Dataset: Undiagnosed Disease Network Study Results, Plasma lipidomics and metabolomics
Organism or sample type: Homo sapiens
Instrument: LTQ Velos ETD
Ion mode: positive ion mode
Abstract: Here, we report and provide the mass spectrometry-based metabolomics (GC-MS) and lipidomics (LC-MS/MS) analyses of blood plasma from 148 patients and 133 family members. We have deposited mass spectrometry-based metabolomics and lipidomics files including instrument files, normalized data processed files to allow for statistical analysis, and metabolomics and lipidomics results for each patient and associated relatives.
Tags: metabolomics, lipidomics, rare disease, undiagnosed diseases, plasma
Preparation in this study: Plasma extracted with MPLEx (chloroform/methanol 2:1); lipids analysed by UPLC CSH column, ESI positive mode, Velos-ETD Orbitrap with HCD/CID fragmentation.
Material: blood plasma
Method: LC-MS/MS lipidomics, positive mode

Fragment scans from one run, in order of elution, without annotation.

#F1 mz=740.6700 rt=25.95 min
over 50%	440.4615 441.4362 522.5732 523.4979
15 to 50%	439.4984 521.6128 722.8442 723.7450
up to 15%	524.1305 704.8220

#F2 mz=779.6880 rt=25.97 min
over 50%	744.6920
15 to 50%	761.7476 762.6990
up to 15%	439.3381 519.4260 520.7263 521.4596 522.6446 719.1581 719.7765 721.5845 732.6762 743.5433 760.8044

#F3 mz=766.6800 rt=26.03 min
over 50%	467.6691 468.5688 520.6296 548.6733
15 to 50%	469.4755 519.8813 521.4435 547.8556 549.5121
up to 15%	466.1418 604.6489 730.7538 748.7491 749.7610

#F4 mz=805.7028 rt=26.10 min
over 50%	787.7652
15 to 50%	745.0079 745.7007 786.7603 788.5869
up to 15%	521.6501 547.4821 591.4083 605.4750 717.3850 720.3112 746.7437 747.4830 769.0005

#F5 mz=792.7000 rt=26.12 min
over 50%	492.4841 493.4932 494.4871 602.6446 603.6119 774.7925 775.7585
15 to 50%	491.4715 495.4669 520.5204 574.5988 601.6805
up to 15%	575.5459 757.7863

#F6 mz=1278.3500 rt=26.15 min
over 50%	281.0586 355.0748 429.1030 430.1059 503.0903
15 to 50%	282.1290 341.0145 356.1373 357.0952 431.0934 504.1417 505.1854 1260.2332 1261.3560

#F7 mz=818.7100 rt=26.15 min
over 50%	520.5467 800.8606 801.5701
15 to 50%	519.5872 521.4357 599.8724 600.6383 601.4686
up to 15%	517.9534 522.4586 523.5206 782.7986 783.7386 802.5070

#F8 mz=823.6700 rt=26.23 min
over 50%	541.5674 542.5432 622.6230
15 to 50%	540.5583 543.5366 544.5201 621.7559
up to 15%	519.6030 520.5862 539.5383 600.6515 623.5792

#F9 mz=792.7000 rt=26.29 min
over 50%	496.4968 775.7202
15 to 50%	495.5035 497.4680 518.4695 519.4351 574.5522 575.5225 757.7250 774.7635
up to 15%	517.4435 546.5048 547.4691 756.7782

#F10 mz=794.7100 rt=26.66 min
over 50%	495.5515 496.5013 520.5104 576.5723
15 to 50%	494.5511 497.4558 519.5804 521.4532 548.5462 575.6027 577.5386 776.7487
up to 15%	547.5961 549.5430

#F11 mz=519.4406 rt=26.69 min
over 50%	519.4452
15 to 50%	263.2117 319.2726
up to 15%	109.0974 121.1055 135.0928 149.1154 161.1788 163.1409 175.1638 183.1720 245.2448 257.2065 445.4023

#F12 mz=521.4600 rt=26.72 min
over 50%	183.1943 265.2814
15 to 50%	247.2913 257.2823 320.3404 321.3499
up to 15%	109.1357 121.1491 123.1459 135.1288 149.1968 263.2789 319.2684 447.4901

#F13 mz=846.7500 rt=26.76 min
over 50%	829.8226
15 to 50%	548.5698 549.5494 600.5808 601.5922
up to 15%	546.6103 547.5515 550.5800 551.5378 599.6217 811.8270 828.8682

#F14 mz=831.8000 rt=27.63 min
over 50%	571.5519 572.5543
15 to 50%	524.4764 525.4795 570.5487
up to 15%	95.0854 109.1011 123.1168 225.2215 226.2246 272.2968 273.3007 523.4734 603.5355

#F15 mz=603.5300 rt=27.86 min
over 50%	265.3148 319.3015
15 to 50%	263.2842 266.2986 320.3449 321.3167 339.3793 528.5871 529.5963 546.6244
up to 15%	135.1432 149.1873 340.3780 547.6110

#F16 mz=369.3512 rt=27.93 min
over 50%	161.0999 233.2551 243.1905 257.2036 259.2323 287.2492
15 to 50%	135.0886 147.0831 175.1557 189.1568 203.1630 215.1614 229.1943 273.2327

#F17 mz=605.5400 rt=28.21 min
over 50%	321.3892 322.3784 339.3935 340.3824 530.6023
15 to 50%	341.3920 531.5705 548.6300
up to 15%	323.3904 512.6076

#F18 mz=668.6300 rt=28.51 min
over 50%	283.2637 311.2947 668.6208
up to 15%	154.0416 166.9280 347.8259 354.0225 378.9242 381.9157 382.4691 433.1721 461.3245 564.5439 650.6432

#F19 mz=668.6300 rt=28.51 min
over 50%	311.2932 370.3730 371.3275
15 to 50%	283.2623 369.3604 650.6903 651.7129
up to 15%	312.2955 605.7031 608.7694 610.5987 632.7178 659.9574

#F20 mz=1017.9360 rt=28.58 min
over 50%	369.3805 649.6932
15 to 50%	647.6647
up to 15%	243.2227 259.2329 493.5260 565.5720 661.7139 729.7500 737.8765 741.7877

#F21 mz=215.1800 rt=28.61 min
over 50%	119.0605 133.0955 159.1393 187.1533
15 to 50%	105.0767 107.0807 121.1068 131.0780 135.1629 145.1776 147.1921 173.1931
up to 15%	95.1238 109.1403

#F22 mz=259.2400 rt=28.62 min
over 50%	147.1140 203.1637
15 to 50%	95.0956 109.0988 119.0770 133.0899 135.1694 149.1449 161.1379 163.1368 175.1533 177.1535 189.1708 217.1687

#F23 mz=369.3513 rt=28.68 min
over 50%	135.1224 147.1320 161.1463 189.1498 203.1805 233.2343 243.2390 257.2594 259.2538 287.3134
15 to 50%	149.1200 175.1723 215.2000 273.2748

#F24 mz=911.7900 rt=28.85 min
over 50%	911.7840
15 to 50%	626.7910 627.7416 628.6790
up to 15%	600.7249 603.8895 604.7983 605.7537 606.7706 625.8301 629.7221 630.6769 654.7104

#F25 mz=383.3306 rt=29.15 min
over 50%	365.2985
15 to 50%	253.1561 323.1973 327.0957
up to 15%	123.1070 137.0840 163.1267 239.1975 247.1837 267.2327 295.2286 301.2722 325.1639 366.3249

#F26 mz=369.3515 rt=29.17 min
over 50%	135.1691 161.1586 203.1942 233.2302 243.2350 257.2390 259.2440 287.2586 369.3557
15 to 50%	147.1517 175.1696 189.1928 215.1948 273.2277

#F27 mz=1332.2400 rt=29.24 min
over 50%	1332.2513
15 to 50%	1314.6301
up to 15%	674.8934 681.8105 772.6563 1002.7771 1056.8807 1168.7014 1200.1091 1244.4385 1274.2878 1281.0663 1293.0140 1313.6920

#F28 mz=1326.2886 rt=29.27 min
over 50%	673.8599 674.7074 675.7101 1296.3293 1317.1641
15 to 50%	621.4983 1202.9952 1264.2786 1273.8337 1299.7208 1308.4504 1309.2794
up to 15%	1191.0361 1267.0270

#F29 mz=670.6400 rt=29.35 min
over 50%	652.6767 653.4813
15 to 50%	283.3261 284.3142 303.1921 311.3839 312.3192 370.4298 371.3587 583.4522 635.4219
up to 15%	369.3423 611.2682 612.4827

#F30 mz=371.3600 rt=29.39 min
over 50%	371.3600
15 to 50%	135.1167 162.1577 190.1797 204.2016 216.2033 234.2465 244.2121 245.2193 258.2387 259.2558 274.2632 288.2727 289.2841

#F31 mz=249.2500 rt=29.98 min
over 50%	132.0954
15 to 50%	118.1348
up to 15%	203.1581 231.1151

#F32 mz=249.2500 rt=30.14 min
over 50%	132.1253
15 to 50%	118.1402
up to 15%	203.2280 231.1371

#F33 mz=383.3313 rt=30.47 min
over 50%	365.2540
15 to 50%	295.1797 323.2101 327.0583
up to 15%	137.1034 157.1903 163.1631 225.2087 247.2715 251.1990 253.1334 301.2162 325.2155 366.2397

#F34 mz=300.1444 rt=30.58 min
over 50%	282.1413 283.1572
15 to 50%	199.0230 200.1042 240.0979
up to 15%	141.1110 225.1161 238.1955 242.1891 243.2117 254.1969 258.1357 264.2504 268.2586

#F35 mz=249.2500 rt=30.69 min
over 50%	132.1025
15 to 50%	118.1012
up to 15%	189.0764 203.1445 231.1494

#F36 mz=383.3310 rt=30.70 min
over 50%	365.2989
15 to 50%	253.0669 295.1260 323.1562 327.0826
up to 15%	123.0231 137.0942 157.1052 163.2131 239.1811 247.2139 281.1785 301.1383 325.1056

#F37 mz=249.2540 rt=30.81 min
over 50%	132.1420
15 to 50%	118.0971
up to 15%	189.0723 231.2314

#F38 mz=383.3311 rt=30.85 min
over 50%	365.2695
15 to 50%	247.3031 253.1494 295.2553 323.1929 327.1306
up to 15%	123.1204 137.0769 157.1008 163.1674 239.1192 269.1920 301.2331 325.2836

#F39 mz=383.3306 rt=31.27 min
over 50%	365.2758
15 to 50%	253.1273 295.2308 323.1398 327.0984
up to 15%	123.1376 157.1057 163.1748 239.1890 247.2479 301.2143 309.1399 325.1831 366.2701

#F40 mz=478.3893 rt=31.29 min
over 50%	460.3239 461.2582 478.3835
15 to 50%	418.1732 419.1396 421.3258
up to 15%	348.3199 391.2684 393.1945 420.3623 435.3335 443.2972 459.4379 469.2862

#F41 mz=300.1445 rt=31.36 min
over 50%	282.1175 283.1680
15 to 50%	199.1096 200.0702 240.1342 254.2629
up to 15%	214.0883 215.1192 223.1407 226.2389 242.1344 244.2334 256.2206 258.2782

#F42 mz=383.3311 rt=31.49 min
over 50%	383.3257
up to 15%	157.0936 163.1753 225.2440 247.2289 253.1584 295.1250 301.2490 309.2728 323.1753 325.2334 327.0733 337.1687 365.2847

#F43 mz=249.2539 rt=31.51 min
over 50%	132.1266
15 to 50%	118.1064
up to 15%	189.0859 231.1454

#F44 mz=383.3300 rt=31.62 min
over 50%	365.2782
15 to 50%	253.2004 295.2210 323.1695 327.0962
up to 15%	123.0464 157.0914 163.1673 225.1777 239.1682 247.2525 301.2531 309.2603 325.1239

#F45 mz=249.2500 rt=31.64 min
over 50%	132.1220
15 to 50%	118.1564
up to 15%	189.0916 231.1566

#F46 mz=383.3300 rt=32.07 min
over 50%	365.2614
15 to 50%	253.2380 323.1680 327.1152
up to 15%	137.0443 157.1045 163.1529 247.2366 271.2190 295.1721 301.1761 325.2483 337.2386 347.1944

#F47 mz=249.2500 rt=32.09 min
over 50%	132.1688
15 to 50%	118.1460
up to 15%	231.1783

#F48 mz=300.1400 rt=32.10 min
over 50%	200.1659 282.1112 283.1274
15 to 50%	199.1961 240.1701 254.2178 256.2501 258.1947
up to 15%	226.1717 241.2374 242.0795 259.0877 265.1797 272.2212

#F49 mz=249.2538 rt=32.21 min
over 50%	132.1324
15 to 50%	118.1214
up to 15%	231.1442

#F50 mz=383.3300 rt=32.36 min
over 50%	383.3250
up to 15%	137.1229 157.1328 163.1521 239.1520 247.2397 253.1242 267.1804 295.1632 323.1588 325.1524 327.1013 365.2390 366.2013

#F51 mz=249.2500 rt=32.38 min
over 50%	132.1274
15 to 50%	118.1337
up to 15%	207.1117 231.1328 249.2486

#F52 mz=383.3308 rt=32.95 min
over 50%	365.3024
15 to 50%	253.1898 295.2046 323.1298 327.1041
up to 15%	157.0976 163.1502 239.1444 247.2194 267.1937 301.2659 309.1981 325.2429 347.2664

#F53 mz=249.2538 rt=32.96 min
over 50%	132.1367
15 to 50%	118.1519
up to 15%	189.1937 207.0977 231.1469

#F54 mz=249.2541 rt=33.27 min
over 50%	132.1158
15 to 50%	118.1025
up to 15%	231.1129

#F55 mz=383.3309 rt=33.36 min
over 50%	383.3347
up to 15%	157.0821 163.1035 247.2432 253.1042 295.2082 301.2126 309.2537 323.1805 325.1733 327.0787 337.3013 347.2700 365.3359

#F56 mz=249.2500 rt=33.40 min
over 50%	132.0970
15 to 50%	118.1141
up to 15%	188.9996 231.1099

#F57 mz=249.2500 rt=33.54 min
over 50%	132.1379
15 to 50%	118.1138
up to 15%	231.1654

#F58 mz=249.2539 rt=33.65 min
over 50%	132.1029
15 to 50%	118.1352
up to 15%	189.0882 231.1161

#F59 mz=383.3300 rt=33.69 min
over 50%	365.2532
15 to 50%	253.0839 323.1823 327.1961
up to 15%	123.0404 157.0563 163.2071 239.1959 247.2155 281.2119 295.1869 301.3105 325.1328 366.1540

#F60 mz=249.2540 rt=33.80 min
over 50%	132.1615
15 to 50%	118.1261
up to 15%	189.0891 203.1625 207.0746 231.1436
